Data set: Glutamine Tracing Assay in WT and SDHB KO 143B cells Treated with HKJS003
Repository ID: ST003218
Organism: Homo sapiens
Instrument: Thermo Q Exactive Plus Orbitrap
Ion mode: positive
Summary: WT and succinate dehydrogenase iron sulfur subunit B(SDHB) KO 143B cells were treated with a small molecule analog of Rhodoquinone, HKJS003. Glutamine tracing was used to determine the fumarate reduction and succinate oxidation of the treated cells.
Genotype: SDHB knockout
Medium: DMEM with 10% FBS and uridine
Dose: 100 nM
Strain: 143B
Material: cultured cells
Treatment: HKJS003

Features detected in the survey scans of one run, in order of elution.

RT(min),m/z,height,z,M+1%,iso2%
9.29,284.127,3.9e4,-,-,-
9.29,313.176,3.7e4,-,-,-
9.32,288.147,3.6e5,-,-,-
9.32,269.114,5.5e4,-,-,-
9.32,417.377,4.9e4,-,-,-
9.32,126.066,4.8e4,-,-,-
9.32,234.108,4.6e4,-,-,-
9.32,145.097,3.4e4,-,-,-
9.34,231.098,3.5e5,1,16,-
9.34,427.106,1.2e5,-,-,-
9.34,262.103,9.5e4,-,-,-
9.34,276.119,8.3e4,-,-,-
9.34,91.055,7.4e4,-,-,-
9.34,561.198,7.1e4,-,-,-
9.34,270.136,6.3e4,-,-,-
9.34,117.139,5.0e4,-,-,-
9.34,398.035,4.5e4,-,-,-
9.34,158.137,4.4e4,-,-,-
9.34,379.076,4.1e4,-,-,-
9.34,237.111,3.7e4,-,-,-
9.34,164.120,3.6e4,-,-,-
9.34,138.103,3.2e4,-,-,-
9.36,399.145,5.2e5,1,17,14
9.36,275.171,2.7e5,-,-,-
9.36,283.153,2.2e5,-,-,-
9.36,196.010,2.0e5,-,-,-
9.36,241.031,1.9e5,-,-,-
9.36,281.153,1.8e5,-,-,-
9.36,170.093,1.7e5,-,-,-
9.36,482.188,1.5e5,-,-,-
9.36,284.033,9.7e4,-,-,-
9.36,279.686,9.6e4,-,-,-
9.36,191.066,8.7e4,-,-,-
9.36,178.059,7.9e4,-,-,-
9.36,235.093,7.6e4,-,-,-
9.36,518.156,7.2e4,-,-,-
9.36,157.074,7.1e4,-,-,-
9.36,106.053,6.8e4,-,-,-
9.36,256.068,6.4e4,-,-,-
9.36,97.992,5.0e4,-,-,-
